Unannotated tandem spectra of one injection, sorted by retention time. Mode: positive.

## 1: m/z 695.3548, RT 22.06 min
ProductMz rel_int
149.179   54
241.994   63
253.230   42
283.356   193
307.256   152
308.267   205
334.276   33
369.368   42
510.479   54
577.057   38
579.549   34
635.572   78
637.641   67
639.505   69
642.532   37
646.607   35
653.638   39
663.561   56
676.831   62
677.541   276
678.561   999
686.948   667

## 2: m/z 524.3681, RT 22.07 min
ProductMz rel_int
184.107   292
239.175   13
413.047   13
469.151   529
469.841   16
506.443   999
507.498   17

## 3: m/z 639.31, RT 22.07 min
ProductMz rel_int
181.025   12
337.022   29
338.026   27
339.026   21
369.181   75
377.089   10
393.085   41
394.088   74
395.090   73
433.152   19
470.117   22
471.119   29
525.176   21
526.182   136
527.184   295
581.240   11
582.243   196
583.246   999
611.324   85
639.311   195

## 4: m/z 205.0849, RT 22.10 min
ProductMz rel_int
57.020    21
109.115   155
111.118   13
121.147   81
123.115   56
135.061   463
147.152   11
149.130   999
159.086   26
163.180   174
177.205   62
187.191   220
188.141   10
203.088   43

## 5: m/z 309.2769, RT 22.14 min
ProductMz rel_int
95.107    95
97.135    86
109.111   172
111.153   72
123.123   122
125.144   64
135.107   51
137.090   119
141.089   54
151.165   164
165.188   161
179.144   68
183.172   70
189.205   48
193.197   106
211.198   50
233.247   63
251.208   164
267.248   50
273.264   206
277.252   56
291.265   999

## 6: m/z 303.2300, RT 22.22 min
ProductMz rel_int
135.084   33
149.066   72
173.127   19
175.052   11
177.123   51
187.189   11
191.216   141
201.154   999
203.255   27
205.227   23
215.159   17
217.237   43
219.137   142
229.176   22
243.166   11
245.275   22
247.132   41
257.254   12
261.198   11
285.277   315
286.279   16

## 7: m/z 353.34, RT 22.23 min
ProductMz rel_int
95.085    468
97.100    486
109.101   999
111.116   599
123.116   820
125.132   236
127.111   215
135.116   94
137.132   534
149.132   358
151.147   775
163.147   119
165.163   258
177.163   125
179.179   126
191.178   443
193.194   193
275.272   96
317.320   114
335.293   233
336.297   114
353.338   427

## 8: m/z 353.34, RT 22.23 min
ProductMz rel_int
81.074    101
95.129    262
109.087   625
111.135   233
123.094   563
127.118   131
137.141   388
151.112   734
177.213   87
179.226   267
191.220   441
193.243   578
205.260   67
207.231   131
221.242   88
233.270   131
291.342   102
293.328   74
309.356   168
317.338   637
335.343   999
336.340   258

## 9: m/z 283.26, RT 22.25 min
ProductMz rel_int
83.113    25
109.085   30
112.956   26
123.155   43
135.112   41
142.122   28
143.118   26
149.042   33
152.145   27
153.198   26
168.218   25
171.065   40
177.166   32
183.226   36
199.149   92
213.258   41
225.285   30
227.208   94
247.218   162
248.266   589
265.279   457
266.246   999

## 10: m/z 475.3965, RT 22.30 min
ProductMz rel_int
209.150   9
289.061   12
307.072   20
321.275   35
345.124   53
363.134   84
363.273   114
401.186   63
403.353   10
419.197   108
460.374   29
475.398   999

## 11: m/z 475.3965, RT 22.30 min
ProductMz rel_int
209.200   21
291.332   11
321.322   118
322.286   13
363.292   460
364.306   67
401.356   25
403.399   44
419.215   999
419.924   46
457.356   60
458.288   12
460.408   113
461.415   19
466.530   25

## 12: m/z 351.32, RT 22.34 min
ProductMz rel_int
95.080    39
109.063   150
123.138   67
127.094   110
137.164   56
149.187   52
151.174   165
165.110   59
167.189   28
179.223   30
191.166   86
193.239   32
207.171   58
239.202   714
249.267   29
267.262   37
277.313   30
293.280   170
295.156   110
305.318   31
333.319   999
334.369   67

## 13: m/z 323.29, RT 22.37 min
ProductMz rel_int
109.122   83
111.131   31
123.143   104
151.183   56
165.168   86
177.186   49
181.233   31
183.230   29
197.188   40
207.250   32
209.245   34
211.165   46
221.249   49
225.219   29
239.211   44
253.157   27
263.245   34
265.262   213
267.243   78
281.293   55
287.288   215
305.330   999

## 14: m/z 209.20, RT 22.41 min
ProductMz rel_int
121.143   21
127.124   11
135.153   41
139.074   76
149.171   462
151.142   67
163.193   52
167.137   280
173.148   78
191.133   999

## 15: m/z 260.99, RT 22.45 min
ProductMz rel_int
95.127    68
107.104   34
121.123   193
137.182   63
139.178   38
149.126   238
151.154   98
161.196   78
163.183   236
165.135   154
175.217   49
177.174   499
189.224   83
201.241   124
203.222   213
205.241   402
215.199   86
217.138   105
219.252   182
233.276   152
243.152   999
244.169   46

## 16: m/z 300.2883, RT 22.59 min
ProductMz rel_int
95.085    96
97.100    39
109.101   88
111.116   11
123.116   45
137.133   17
140.142   18
184.206   10
221.225   19
239.236   113
240.267   16
261.799   10
263.739   13
270.279   14
272.292   25
282.278   348
283.262   943
300.288   999

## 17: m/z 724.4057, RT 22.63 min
ProductMz rel_int
309.310   146
310.312   159
355.278   143
364.280   343
539.433   147
594.288   118
637.489   125
638.437   520
647.594   118
661.437   219
665.597   316
666.555   169
675.608   394
677.323   148
688.608   158
689.653   261
690.611   309
692.660   201
705.659   265
706.728   999
707.607   502
715.714   611

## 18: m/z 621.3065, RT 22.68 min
ProductMz rel_int
353.221   85
415.230   16
508.321   41
509.426   21
561.518   18
563.625   19
565.319   999
566.320   205
602.615   26
603.547   63
604.441   20
612.771   29

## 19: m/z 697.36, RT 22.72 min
ProductMz rel_int
283.240   186
305.354   148
309.183   167
323.288   513
340.007   105
378.908   76
413.006   73
523.634   84
610.486   339
623.413   145
636.362   71
637.320   658
638.397   257
639.328   999
641.486   82
654.628   104
655.426   122
661.603   112
665.530   96
678.548   247
679.624   559
680.472   944

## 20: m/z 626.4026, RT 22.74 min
ProductMz rel_int
283.305   55
285.187   27
308.189   13
309.227   24
339.335   28
341.210   319
552.495   12
553.376   150
581.485   28
607.833   25
609.400   999
610.096   21
614.739   13

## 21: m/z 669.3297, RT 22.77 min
ProductMz rel_int
181.025   271
189.030   21
199.169   16
227.046   33
241.061   16
245.093   80
257.057   17
283.108   96
297.124   17
301.155   93
313.119   258
327.134   19
331.129   17
369.181   999
383.197   25
387.191   16
433.151   17
501.142   60
557.204   462
583.255   18
613.266   773
669.329   210

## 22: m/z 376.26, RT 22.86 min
ProductMz rel_int
95.011    102
97.121    114
111.151   66
113.052   375
123.105   97
125.138   69
127.150   71
131.043   999
151.200   75
165.154   57
262.230   60
293.212   295
294.283   74
302.273   134
319.295   94
320.167   153
329.329   68
331.363   90
334.897   188
357.286   185
358.288   888
359.211   326

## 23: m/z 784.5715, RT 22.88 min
ProductMz rel_int
309.299   461
335.295   17
353.329   34
397.266   12
441.359   31
459.336   11
485.453   13
679.618   13
723.629   18
724.626   29
767.043   128
767.669   999
775.705   31

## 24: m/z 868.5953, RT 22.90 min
ProductMz rel_int
309.275   375
569.488   14
613.511   13
683.679   13
763.651   11
807.728   11
808.635   16
851.051   132
851.662   999

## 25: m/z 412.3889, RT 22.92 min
ProductMz rel_int
141.049   343
159.118   152
221.014   79
227.145   119
239.057   494
256.783   59
283.250   61
300.362   57
331.094   82
349.280   58
352.434   110
355.307   68
356.304   267
357.375   78
366.291   72
367.326   142
370.217   78
376.274   179
377.356   138
393.661   215
394.390   999
395.296   548

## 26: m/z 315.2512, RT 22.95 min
ProductMz rel_int
57.061    117
99.124    445
101.026   723
199.122   999
217.130   166
231.134   51
245.234   15
259.210   22
279.312   22
296.369   14
297.269   81
298.299   18

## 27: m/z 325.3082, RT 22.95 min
ProductMz rel_int
95.085    649
97.101    403
99.080    148
109.101   999
111.116   395
121.101   214
123.116   996
125.132   169
127.111   166
135.080   141
135.116   238
137.132   514
149.132   309
151.147   492
163.147   228
165.163   334
177.163   177
191.179   244
205.194   148
307.262   166
307.299   261
325.304   670

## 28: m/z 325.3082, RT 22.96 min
ProductMz rel_int
95.103    51
99.076    42
109.122   108
111.138   42
123.110   129
125.133   43
127.074   34
137.154   74
141.105   43
151.146   125
165.183   168
177.206   46
179.216   58
183.199   39
191.223   94
193.194   86
205.194   49
251.251   48
269.265   33
279.296   34
289.310   380
307.301   999

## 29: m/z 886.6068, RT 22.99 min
ProductMz rel_int
283.227   348
415.327   11
587.401   27
626.569   12
631.560   11
781.664   17
825.718   13
869.000   120
869.661   999

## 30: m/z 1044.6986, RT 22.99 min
ProductMz rel_int
95.085    22
99.043    32
109.101   13
111.043   24
121.100   12
125.059   12
133.085   41
155.070   19
171.137   182
199.169   22
227.200   210
309.277   999

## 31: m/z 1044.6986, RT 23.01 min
ProductMz rel_int
227.184   34
287.107   12
309.236   457
335.356   16
353.258   28
441.411   17
481.225   11
525.342   14
569.321   12
613.430   20
657.395   16
719.429   29
745.620   12
789.584   11
833.648   13
895.612   10
939.702   28
983.714   28
984.696   23
1009.578  19
1027.003  112
1027.722  999

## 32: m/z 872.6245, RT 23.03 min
ProductMz rel_int
309.279   491
335.292   26
353.329   43
397.359   16
441.304   42
485.477   13
547.312   17
687.709   61
767.628   15
811.707   21
812.692   51
855.661   999

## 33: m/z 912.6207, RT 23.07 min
ProductMz rel_int
99.043    34
111.043   28
125.059   12
133.085   70
155.070   34
171.137   204
177.111   14
199.169   29
227.200   234
309.277   999
340.002   10
353.303   11

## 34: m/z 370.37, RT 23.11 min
ProductMz rel_int
123.085   22
155.188   19
165.137   27
183.224   25
207.202   21
257.273   15
267.199   19
268.163   15
270.264   33
296.301   18
297.220   19
308.355   21
314.198   33
315.260   20
325.332   26
328.320   16
329.328   16
334.404   20
335.364   57
352.343   902
353.280   999
355.206   19

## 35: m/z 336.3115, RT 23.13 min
ProductMz rel_int
95.085    32
97.100    18
109.100   36
111.116   10
112.061   919
121.101   16
123.116   24
128.107   11
135.116   16
137.132   12
147.116   11
149.132   12
161.132   10
175.147   11
224.186   713
301.287   43
319.298   64
336.311   999

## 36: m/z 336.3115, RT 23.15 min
ProductMz rel_int
112.037   230
137.167   16
163.038   28
170.113   21
175.101   16
198.216   18
207.255   17
210.217   16
212.173   27
221.254   18
224.147   999
226.270   25
235.244   21
238.176   19
240.268   27
252.180   27
254.298   23
266.294   22
280.232   21
301.278   219
318.350   145
319.280   583

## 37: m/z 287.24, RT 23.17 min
ProductMz rel_int
109.133   232
121.160   70
123.117   80
135.111   499
147.156   61
149.113   269
163.146   554
171.215   61
175.126   158
191.152   160
199.211   92
201.151   109
203.157   302
213.232   165
217.262   222
229.204   150
231.217   836
243.304   112
245.183   235
256.275   139
269.269   999
270.246   135

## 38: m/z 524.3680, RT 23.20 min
ProductMz rel_int
184.072   278
239.053   12
469.129   434
506.385   999
507.365   16

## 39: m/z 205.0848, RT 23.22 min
ProductMz rel_int
95.107    74
107.145   25
116.149   11
121.163   125
123.129   28
135.143   455
149.023   999
159.153   27
163.195   178
177.111   46
187.181   124

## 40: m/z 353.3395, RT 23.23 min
ProductMz rel_int
95.085    435
97.100    470
107.085   65
109.101   999
111.116   508
121.101   88
123.116   830
125.132   170
127.111   210
135.116   125
137.132   492
149.132   304
151.147   659
163.147   98
165.163   203
177.163   141
179.179   99
191.179   340
193.194   142
233.225   83
335.294   74
353.335   134

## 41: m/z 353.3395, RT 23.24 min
ProductMz rel_int
81.096    148
83.094    140
95.090    300
97.115    208
109.093   821
111.113   273
123.107   705
125.155   250
127.066   177
137.120   387
151.137   999
165.140   482
179.155   247
191.177   508
193.153   786
207.193   186
233.188   263
275.244   202
309.316   209
317.296   769
335.313   897
336.269   134

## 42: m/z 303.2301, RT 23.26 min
ProductMz rel_int
107.137   36
123.138   17
135.138   50
149.108   97
163.213   32
165.176   18
173.163   27
177.124   73
181.180   22
187.241   17
189.152   18
191.133   226
201.158   999
203.161   27
215.208   18
217.172   60
219.165   172
229.225   21
233.186   117
245.232   37
247.202   44
285.248   272

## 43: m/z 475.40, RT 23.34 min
ProductMz rel_int
209.139   33
321.278   160
322.337   21
363.250   568
364.277   74
401.199   26
403.349   55
404.399   11
419.185   999
420.266   16
457.363   42
458.371   16
460.338   153
461.456   37

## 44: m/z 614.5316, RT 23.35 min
ProductMz rel_int
140.127   39
363.331   25
389.317   12
460.436   105
461.455   10
475.415   270
476.393   30
501.451   96
502.452   999
503.429   95
539.523   12
542.521   20
557.626   21
558.258   46
559.278   14
579.486   10
596.518   374
597.538   72
599.438   37

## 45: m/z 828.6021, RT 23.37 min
ProductMz rel_int
309.268   501
335.273   19
353.235   40
397.179   12
441.440   35
485.280   18
503.328   14
723.535   11
767.639   25
768.593   31
810.918   113
811.617   999
819.849   12

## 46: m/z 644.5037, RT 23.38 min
ProductMz rel_int
138.127   74
140.106   624
141.110   122
223.129   89
291.192   121
292.195   76
377.252   418
378.258   463
379.262   103
403.266   85
431.294   80
445.314   542
446.317   999
476.315   132
489.376   301
490.382   584
491.386   66
502.379   70
530.447   93
532.381   791
558.442   400
644.505   987

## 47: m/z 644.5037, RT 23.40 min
ProductMz rel_int
377.362   33
378.299   42
379.282   42
445.383   15
446.349   38
475.391   35
476.382   47
489.470   52
490.485   66
491.463   125
502.440   24
517.527   25
531.462   113
532.429   999
557.549   48
558.499   327
587.564   17
588.520   99
614.560   147
626.590   74
627.643   52

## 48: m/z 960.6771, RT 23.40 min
ProductMz rel_int
133.085   100
171.137   27
177.111   20
227.200   29
309.277   999
310.281   61
335.293   12
353.303   19

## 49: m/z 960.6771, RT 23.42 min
ProductMz rel_int
309.283   492
309.950   17
335.303   32
353.278   66
397.270   17
441.291   54
485.387   28
529.324   11
617.433   10
635.404   28
660.399   11
661.493   19
855.672   18
899.703   26
900.691   17
942.156   13
943.665   999

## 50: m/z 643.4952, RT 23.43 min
ProductMz rel_int
133.085   27
140.107   194
154.122   41
377.252   93
378.260   212
417.319   34
430.291   36
445.314   999
458.322   25
475.312   312
488.367   26
489.377   134
490.384   99
501.377   139
516.353   39
529.443   73
531.374   333
557.439   665
570.445   24
587.436   76
613.500   35
643.498   440

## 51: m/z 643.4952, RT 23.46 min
ProductMz rel_int
154.182   11
376.397   15
378.224   180
444.426   12
445.347   117
475.340   172
488.409   27
489.543   25
490.434   379
501.422   71
513.513   17
516.388   62
531.380   999
557.461   891
558.420   13
570.483   25
587.504   219
613.535   322
625.566   98
626.544   198
628.695   13
635.062   22

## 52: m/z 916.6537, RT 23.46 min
ProductMz rel_int
133.085   101
171.137   69
177.111   18
227.200   68
309.277   999
310.281   29
335.293   13
353.304   17

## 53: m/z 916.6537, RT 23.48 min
ProductMz rel_int
227.144   19
309.251   500
335.291   27
353.295   54
397.275   17
441.239   56
485.311   26
591.318   27
637.336   38
811.700   16
855.712   47
856.645   160
897.915   13
899.064   129
899.683   999

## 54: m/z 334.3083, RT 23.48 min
ProductMz rel_int
95.085    288
109.101   242
123.116   187
124.112   151
127.111   201
137.132   93
138.127   134
141.127   215
155.143   183
166.158   664
169.158   149
180.174   644
194.153   157
194.189   96
204.174   117
208.169   141
218.190   106
222.184   135
236.200   121
306.314   229
316.299   192
334.308   999

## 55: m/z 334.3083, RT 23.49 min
ProductMz rel_int
95.111    29
109.130   41
141.127   123
154.165   28
166.183   58
168.195   53
178.208   26
180.178   115
192.177   38
194.171   269
204.224   47
206.213   27
208.141   294
218.231   61
222.194   50
234.284   63
236.198   25
246.190   46
248.257   32
306.369   42
316.349   999
317.286   29

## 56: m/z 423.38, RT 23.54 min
ProductMz rel_int
95.085    115
97.101    93
109.101   314
111.080   63
111.116   104
121.101   51
123.116   220
125.132   50
137.132   126
139.111   53
149.132   63
151.147   261
163.147   92
165.163   75
177.163   61
191.179   75
205.194   53
233.226   57
349.215   73
367.225   144
387.360   212
405.371   999

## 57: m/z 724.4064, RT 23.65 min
ProductMz rel_int
283.214   131
309.356   515
310.289   293
361.269   102
364.366   74
583.416   69
637.423   168
638.394   481
661.463   141
664.704   102
666.733   176
668.004   94
671.412   78
675.567   71
678.596   69
679.658   86
688.772   77
689.590   211
692.625   111
706.690   520
707.638   999
715.569   108

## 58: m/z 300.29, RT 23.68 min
ProductMz rel_int
104.108   15
149.165   93
150.184   65
170.197   30
171.129   15
187.196   49
216.185   16
240.241   37
241.206   11
243.159   27
244.138   94
254.195   21
263.943   41
265.206   21
270.318   114
282.294   999
283.261   859

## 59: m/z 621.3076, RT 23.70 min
ProductMz rel_int
297.113   15
353.228   152
415.141   16
508.546   13
509.311   32
545.603   16
565.302   999
566.292   167
602.544   14
603.529   50
604.592   15
609.414   11
612.262   44

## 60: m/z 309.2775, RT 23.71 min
ProductMz rel_int
83.091    48
95.113    50
97.123    59
109.103   104
111.148   61
123.129   95
137.133   80
151.157   104
165.173   209
179.226   105
183.164   104
193.223   78
197.163   60
207.228   130
211.210   57
221.194   53
225.233   87
251.291   52
253.309   65
263.294   147
273.276   188
291.305   999

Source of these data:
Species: Homo sapiens
Instrument: LTQ Orbitrap Velos
Study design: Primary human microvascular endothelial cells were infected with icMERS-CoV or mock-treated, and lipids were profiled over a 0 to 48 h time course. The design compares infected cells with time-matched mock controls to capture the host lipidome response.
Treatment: mock infection
Extract: MPLEx chloroform phase (lipids)
Material: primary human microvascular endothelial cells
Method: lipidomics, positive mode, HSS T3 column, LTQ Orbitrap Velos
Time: 48 h
Study: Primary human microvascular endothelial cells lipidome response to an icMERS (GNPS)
